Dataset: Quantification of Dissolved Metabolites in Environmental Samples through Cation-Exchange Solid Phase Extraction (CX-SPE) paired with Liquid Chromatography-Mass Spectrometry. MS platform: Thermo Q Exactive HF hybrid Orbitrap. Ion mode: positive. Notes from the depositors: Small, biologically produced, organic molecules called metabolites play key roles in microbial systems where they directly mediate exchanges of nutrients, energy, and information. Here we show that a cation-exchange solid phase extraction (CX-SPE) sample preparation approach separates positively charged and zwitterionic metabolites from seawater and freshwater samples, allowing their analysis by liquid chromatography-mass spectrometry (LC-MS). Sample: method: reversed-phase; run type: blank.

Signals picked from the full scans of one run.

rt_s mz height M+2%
586 430.202 2.0e5 -
586 167.549 1.1e5 -
586 433.184 6.7e4 -
586 304.691 5.6e4 -
586 335.280 3.7e5 -
586 230.248 1.5e5 -
586 357.261 1.2e5 -
586 380.338 9.7e4 -
586 222.526 8.2e4 -
586 437.175 1.0e5 -
586 214.943 4.8e4 -
586 239.623 2.0e5 -
586 102.027 7.4e4 -
586 472.213 6.4e4 -
586 129.555 5.3e4 -
587 379.306 1.3e5 -
587 218.130 1.1e5 -
588 401.288 2.0e5 -
588 332.280 1.7e5 -
588 279.232 1.4e5 -
588 297.243 1.4e5 -
588 315.253 1.3e5 -
588 356.280 1.1e5 -
588 424.364 6.0e4 -
589 440.359 3.2e5 -
589 313.235 4.8e4 -
589 331.231 2.5e5 -
589 265.217 5.7e4 -
589 102.092 2.1e5 -
590 299.258 1.7e5 -
590 228.232 1.0e5 -
590 299.034 8.8e4 -
590 281.248 6.5e4 -
590 167.549 1.7e5 -
590 274.090 1.3e5 -
590 484.385 1.1e5 -
590 199.181 1.1e5 -
590 219.138 8.5e4 -
590 380.096 7.7e4 -
590 181.015 6.2e4 -
